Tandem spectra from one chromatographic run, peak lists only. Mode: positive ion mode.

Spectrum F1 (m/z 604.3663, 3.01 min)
strong (>30%): 133.0828 177.1103 89.0554 199.1245 221.1370
medium (5-30%): 146.0930 243.1495 155.0971 265.1635 175.0959 102.0628 124.0790 365.1428 87.0403 131.0676 601.3395 593.8486 602.3469

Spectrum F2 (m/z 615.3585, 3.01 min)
strong (>30%): 133.0820 89.0556 177.1091 166.0874 254.1402 188.1030 232.1268 144.0754 199.1243 210.1161 221.1381 612.3337
medium (5-30%): 265.1628 611.8303 615.3540 276.1556 243.1526 175.0941

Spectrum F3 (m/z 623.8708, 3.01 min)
strong (>30%): 622.0284
weak (<5%): 540.0062

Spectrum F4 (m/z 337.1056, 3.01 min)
strong (>30%): 337.1040
medium (5-30%): 335.1830
weak (<5%): 149.0550 335.1106 177.0683 192.1439 319.1218 207.1478 282.0175 238.9842 238.1029 181.0956 328.1371 221.1039 154.0422 191.1131 230.0697 235.0860

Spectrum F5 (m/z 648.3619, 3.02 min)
strong (>30%): 648.3621
medium (5-30%): 645.8796 646.3860 337.1050
weak (<5%): 645.3536 144.0765 637.8755 89.0564 254.1400 637.3727 177.1086 277.1025 232.1319 133.0788 166.0842 377.2171 305.1323 317.1246

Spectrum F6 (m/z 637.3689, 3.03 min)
strong (>30%): 133.0825 89.0554 177.1100 166.0886 232.1298 221.1334 144.0749 633.8439 188.1012 210.1173
medium (5-30%): 637.3686 276.1585 277.1035 634.3521 243.1497 175.0966 117.0879 254.1415

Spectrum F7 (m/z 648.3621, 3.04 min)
strong (>30%): 648.3616 133.0825
medium (5-30%): 337.1053 89.0540 177.1137 221.1381 645.8770 199.1280 265.1627 646.3795 243.1503 645.3531
weak (<5%): 87.0405 155.0984 124.0792 338.1057 287.1757 95.0804

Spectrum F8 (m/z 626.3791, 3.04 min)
strong (>30%): 623.0318
medium (5-30%): 624.0366 133.0833 177.1098 622.0248
weak (<5%): 243.1473 199.1237 155.0989 624.3705 89.0547 212.1264 623.3164

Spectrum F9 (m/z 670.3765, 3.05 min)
strong (>30%): 670.3745
medium (5-30%): 133.0827 667.8967 221.1158 221.1377 177.1094 89.0567 177.0933 199.1231 659.3818 668.3986 166.0865 155.0978
weak (<5%): 667.3694 265.1635 659.8944 668.8655 211.0972

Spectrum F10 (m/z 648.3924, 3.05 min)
strong (>30%): 337.1053 133.0828 89.0549 177.1107
medium (5-30%): 338.1072 199.1240 645.8764 243.1472 221.1369 335.1468 367.2083 353.2058 137.0686 281.1379 219.1403 144.0740 201.1208 301.1770

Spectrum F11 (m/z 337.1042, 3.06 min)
strong (>30%): 337.1044
medium (5-30%): 335.1838
weak (<5%): 335.2148 127.1102 278.3333 193.0863 203.1066 225.1235 333.1532 292.1165 127.0742 165.0861 193.1298 95.0818 99.0640 247.0476 268.0997 319.1594

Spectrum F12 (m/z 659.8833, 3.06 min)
strong (>30%): 181.0485
medium (5-30%): 343.1048 281.1506 133.0812 199.0581 107.0450 188.1020 276.1495 182.0510 89.0557 576.8706 81.0283 221.1164 351.2155 658.2836
weak (<5%): 297.1777 363.2410 166.0904

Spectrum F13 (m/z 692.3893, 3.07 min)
strong (>30%): 692.3915
medium (5-30%): 133.0817 177.1081 221.1381 689.8974 165.0898 89.0589 243.1528 349.2006 199.1220 690.4026 681.4064 155.1009 219.1376 689.3871
weak (<5%): 209.1198 671.3356 690.8701

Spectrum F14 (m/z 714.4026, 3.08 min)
strong (>30%): 714.4015
medium (5-30%): 711.9197 177.1104 133.0812 712.4180 81.0278 221.1370 89.0553 227.1579 199.1263 265.1647 371.1041
weak (<5%): 166.0912 365.1929 151.0722 80.0485 431.2582 243.1503

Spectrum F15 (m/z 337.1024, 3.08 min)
strong (>30%): 337.1039
medium (5-30%): 335.1836
weak (<5%): 335.1476 233.1930 145.0910 248.0685 254.0202 193.0980 149.0581 283.0786 335.2316 183.0527 285.0503 295.0502 289.1360 303.0863 317.1837 165.0849

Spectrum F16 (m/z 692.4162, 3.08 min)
strong (>30%): 689.9047 209.1522 177.1066 309.1811 238.1352 619.8694 349.1716 117.0865 351.2049 488.6974 681.9041 129.0687 133.0864 193.1253 89.0546 165.0878 643.6513 350.1694

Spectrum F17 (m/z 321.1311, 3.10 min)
strong (>30%): 321.1310
medium (5-30%): 319.1174
weak (<5%): 319.1505 111.1131 245.1213 229.0774 319.1981 157.0581 261.1408 160.9902 216.1489 203.0697 236.0877 123.0415 137.0989 222.1075 238.1150 171.0564

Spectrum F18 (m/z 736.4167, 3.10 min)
strong (>30%): 736.4147
medium (5-30%): 133.0840 185.1373 313.1783 131.0831 135.0784 193.1200 733.9296 107.0436 83.0460 287.1732 407.2630 141.0865 177.1125 344.7026 166.0948 169.0995 734.4402

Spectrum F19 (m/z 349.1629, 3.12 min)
strong (>30%): 349.1614
medium (5-30%): 347.1850 141.0855 155.1064
weak (<5%): 347.1450 145.0978 207.1041 264.1170 186.0889 230.0604 251.1155 185.1335 235.1019 267.9929 193.0851 109.0216 181.0468 216.1611

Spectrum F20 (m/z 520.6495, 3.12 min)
strong (>30%): 133.0842 177.1103 89.0564 124.0774 146.0919 155.0982
medium (5-30%): 199.1249 102.0635 80.0485 166.0881 337.1070 221.1357 168.1055 144.0766 87.0394 147.1163 147.0925 190.1180

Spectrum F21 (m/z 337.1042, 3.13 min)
strong (>30%): 337.1052
medium (5-30%): 335.1839
weak (<5%): 335.1473 211.0583 182.0632 179.0644 321.1143 208.0956 172.1304 335.0720 282.0564 255.1544 335.1037 188.0429 200.0512 283.2065 193.0450 105.0572

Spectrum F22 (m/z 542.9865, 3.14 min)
strong (>30%): 337.1054 133.0837
medium (5-30%): 89.0532 333.1720 177.1132 233.0767 221.1399 540.6303 335.1436 541.2807 124.0767 175.1053 507.2996 161.0946 334.1735 540.9592 188.0998 407.2142

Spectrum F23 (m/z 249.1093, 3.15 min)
strong (>30%): 249.1117
weak (<5%): 231.1553 151.0679 109.0225 135.1218 149.0720 231.1409 193.1221 203.1327 95.0096 230.1059 143.0727 192.0690 123.0765 225.0050 226.9944 97.0622 136.1148

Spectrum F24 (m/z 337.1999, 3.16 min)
strong (>30%): 337.1991
medium (5-30%): 335.1836
weak (<5%): 241.1077 249.1445 319.1839 328.1259 223.0887 219.1271 234.1236 262.1389 284.1177 166.0364 295.1781 283.1672 135.0418 236.1649 230.0709 149.0908

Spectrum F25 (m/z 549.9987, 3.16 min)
strong (>30%): 337.1060
medium (5-30%): 338.1087 133.0823 233.0780 221.1387 89.0566 547.2872 337.1595 124.0763
weak (<5%): 210.1183 547.2389 144.0729 177.1086 211.1155

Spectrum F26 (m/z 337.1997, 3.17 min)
strong (>30%): 337.1990
medium (5-30%): 335.1825
weak (<5%): 263.1281 230.0673 267.0485 223.0944 317.2073 149.0602 155.1017 91.0508 231.1571 303.2023 253.1418 153.0858 292.1137 219.1111 225.1637 309.1126

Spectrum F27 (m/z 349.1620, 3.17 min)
strong (>30%): 349.1623
weak (<5%): 347.1810 261.1079 192.0712 207.0957 347.2311 209.0696 186.0502 125.0892 347.1495 149.0508 305.1831 161.1356 193.0541 257.1322 289.1852 332.2591 185.1311

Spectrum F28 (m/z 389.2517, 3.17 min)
strong (>30%): 389.2526
weak (<5%): 282.0930 157.0819 333.1699 387.2270 305.0812 265.1491 373.2150 343.8287 387.1767 178.1452 347.1859 204.1115 275.0640 150.9979 379.1490 99.0772 182.0451

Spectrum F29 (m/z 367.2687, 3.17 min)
strong (>30%): 365.1376 365.1939 365.2294
medium (5-30%): 131.0818 225.1118 367.2692 151.1088 335.1812 214.1123 291.1575 109.0688 239.0956 267.1620 332.1953 145.1011 207.1049 192.1212 97.0980

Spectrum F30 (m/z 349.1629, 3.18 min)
strong (>30%): 349.1635
weak (<5%): 347.1856 233.0790 149.0562 294.2165 99.0411 347.1367 313.1817 151.0699 329.1732 217.1304 328.0665 105.0317 151.0359 249.0930 293.1598 306.1688 267.0641

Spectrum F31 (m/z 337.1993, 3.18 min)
strong (>30%): 337.2003
medium (5-30%): 335.1837
weak (<5%): 279.1568 93.0672 311.0780 192.0644 135.0770 241.0595 207.1360 113.0911 209.1203 248.1353 165.0862 319.2049 123.1133 197.1308 229.1207 223.1511

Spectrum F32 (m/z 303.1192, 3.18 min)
strong (>30%): 303.1197
medium (5-30%): 301.1339 217.0977 212.9487 189.1059 285.0631 253.1113 210.0523 217.0749 187.0360 222.1121 285.1131 109.0717 257.0922 111.0738 199.1401 227.1441 234.1178

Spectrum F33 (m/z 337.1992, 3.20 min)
strong (>30%): 337.1982 335.1834
medium (5-30%): 335.2207
weak (<5%): 201.0935 319.2025 179.0057 318.1667 320.2039 209.0751 275.1838 189.0909 301.2450 188.1197 250.9713 278.0921 287.1079 121.0594 179.0988

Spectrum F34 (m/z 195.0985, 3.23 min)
strong (>30%): 195.0991
medium (5-30%): 176.1182 150.1420 143.0299 173.0626 81.0575
weak (<5%): 177.0916 137.0901 157.1002 164.0716 193.1028 124.9997 159.1131

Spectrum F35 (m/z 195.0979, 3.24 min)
strong (>30%): 195.0969
medium (5-30%): 133.1019 113.0578 162.1181 191.0184 174.0688 85.0573 101.0545 181.0761 85.0946 171.9480 177.1314 169.9953 163.0692 177.0058 94.0665 153.0535 135.1128

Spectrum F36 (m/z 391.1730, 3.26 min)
strong (>30%): 391.1728 245.1382
medium (5-30%): 373.2157 389.1935 389.1595 155.1066 217.1449 347.1567 93.0673 149.0946 233.0813 197.1306 374.2369 189.1128 129.0859 151.0019 193.1455 211.1009

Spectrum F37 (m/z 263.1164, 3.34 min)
strong (>30%): 261.1093
medium (5-30%): 263.1172
weak (<5%): 139.0347

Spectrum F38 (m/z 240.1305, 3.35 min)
strong (>30%): 163.0734
medium (5-30%): 105.0295 164.0766

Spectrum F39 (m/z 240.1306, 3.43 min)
strong (>30%): 163.0734
medium (5-30%): 105.0296 117.0878 164.0766

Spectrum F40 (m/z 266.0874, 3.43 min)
strong (>30%): 253.0166 105.0298
medium (5-30%): 163.0717 200.9820 254.0225 212.9852 235.0059 201.9852 249.1452 247.1475 266.0870 160.9655 236.0136 239.0905 210.9990 126.9888 239.0022 213.9900

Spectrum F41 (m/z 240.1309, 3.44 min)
strong (>30%): 163.0734
medium (5-30%): 105.0296 117.0874 164.0772

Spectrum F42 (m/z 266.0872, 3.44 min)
strong (>30%): 253.0125 163.0739
medium (5-30%): 249.1457 200.9822 254.0085 105.0296 194.9707 251.0088 164.0765 247.1717 97.0964 204.0766 231.0690 227.0490 105.0472 182.9675 205.0174 206.9953

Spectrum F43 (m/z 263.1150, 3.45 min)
strong (>30%): 261.1099
medium (5-30%): 263.1151

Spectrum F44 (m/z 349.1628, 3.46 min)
strong (>30%): 349.1619
medium (5-30%): 347.1439 181.0490 347.1861 173.1176
weak (<5%): 182.0554 215.0293 253.1175 245.1196 195.1462 226.0636 81.0651 237.1024 98.9708 227.0899 296.0985 224.0942 332.1985

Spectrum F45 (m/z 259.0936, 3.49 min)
strong (>30%): 259.0939
weak (<5%): 258.0986

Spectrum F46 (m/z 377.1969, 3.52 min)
strong (>30%): 377.1956
medium (5-30%): 375.2180 176.1122 261.1070
weak (<5%): 159.1146 257.1338 95.0820 149.0694 159.1285 341.1871 358.2884 143.0944 211.1294 249.1256 101.0181 315.2053 285.0590 375.1618

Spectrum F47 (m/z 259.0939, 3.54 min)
strong (>30%): 259.0940
weak (<5%): 258.0952

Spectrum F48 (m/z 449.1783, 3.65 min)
strong (>30%): 449.1783
medium (5-30%): 149.0579 149.0208 89.0553 193.0842
weak (<5%): 333.0925 237.0737 447.2734 229.0677 105.0287 393.0865 446.3250 447.2231 150.0582 446.2131 255.1537 273.0745 163.0721

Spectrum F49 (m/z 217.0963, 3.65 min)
strong (>30%): 217.0988
medium (5-30%): 207.0598 132.0115 135.0752 105.0312 205.0779 145.0148 158.1507 161.0273 213.0070

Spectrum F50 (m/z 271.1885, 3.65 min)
strong (>30%): 271.1894
medium (5-30%): 252.2065 189.1657 93.0644
weak (<5%): 242.0994 253.2035 234.1109 217.1966 123.0757 235.2014 253.1777 99.0740 209.0902 235.1320 265.1039 193.1627 98.0996 137.0951

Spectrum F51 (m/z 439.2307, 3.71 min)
strong (>30%): 439.2294
medium (5-30%): 294.1144 436.2722 312.1270 437.2659 423.1237 163.0756
weak (<5%): 246.1531 127.0702 262.1401 437.2182 161.0970 181.0950 308.1052 285.0167 310.6799 157.0784 233.1387

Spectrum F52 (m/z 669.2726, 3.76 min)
strong (>30%): 669.2734
medium (5-30%): 609.2513 549.2348 610.2525
weak (<5%): 489.2164 550.2368 227.1415 667.3538 353.0965 228.1427 337.1079 369.1687 490.2150 429.1842 611.2538 169.0975 185.1275 289.1814

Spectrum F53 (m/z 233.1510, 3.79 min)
strong (>30%): 233.1516
medium (5-30%): 121.0971 224.1346 209.0644 176.1055 176.0623 181.0766 209.0934 107.0819 127.0097 175.0710 213.1082 199.1532 85.0248 207.0276
weak (<5%): 145.0198 149.1349

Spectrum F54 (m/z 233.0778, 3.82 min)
strong (>30%): 233.0780
weak (<5%): 209.0403 189.0666 171.0842 130.0715 211.0917 226.9576 159.0670 81.0645 170.0454 193.1174 197.0040 167.0535 184.0907 205.0386 138.0423 131.0729 159.1172

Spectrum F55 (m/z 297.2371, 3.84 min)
strong (>30%): 279.2324 261.2214
medium (5-30%): 121.0988 280.2360 191.1442 175.1524 234.2329 233.2240 181.1202 137.1343 149.1300 107.0831 97.0611 127.1094 81.0662 139.0710 295.1948 139.1096

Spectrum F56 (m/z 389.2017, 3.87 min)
strong (>30%): 266.1271 210.0637 238.0967
medium (5-30%): 182.0351 163.0053 363.0676 154.0008 191.0396 219.0619 140.0035 267.1273 306.9940 329.1489
weak (<5%): 321.1195 387.2315 162.9748 275.1284 288.9897

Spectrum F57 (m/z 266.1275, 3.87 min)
strong (>30%): 182.0323 210.0634 153.9986 163.0061 219.0671 237.0637
medium (5-30%): 191.0378 140.0033 238.0987 183.0329 247.1019 201.0401 219.1638 247.1521 175.0159 114.0050 163.0752 105.0296

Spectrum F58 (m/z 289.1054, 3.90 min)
strong (>30%): 289.1045
medium (5-30%): 243.1222 159.0251 139.0321 237.1430 109.0954 149.0987 272.1668 281.1511 238.1375 287.2019 167.0834 167.0974 207.0365 252.2059 179.9932 209.0039 133.1002

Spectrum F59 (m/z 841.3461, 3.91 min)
strong (>30%): 841.3464
medium (5-30%): 781.3224 721.3030 782.3273
weak (<5%): 339.1940 661.2722 662.2854 783.3266 839.3268 601.2661 782.3796 541.2382 722.3344 722.2903 839.4413 181.1041 838.4887 471.2210

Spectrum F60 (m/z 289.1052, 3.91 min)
strong (>30%): 289.1043
medium (5-30%): 268.1419 159.0315 239.1199 211.0659 153.1286 273.1501 269.2179 277.2177 147.1106 262.0127 97.0965 205.1847 136.0806 235.1188 251.2014 269.0908 89.0545

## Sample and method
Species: Homo sapiens
Mass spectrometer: maXis
Material: skin
Clinical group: healthy
Project: DrugMetabolism
Tags: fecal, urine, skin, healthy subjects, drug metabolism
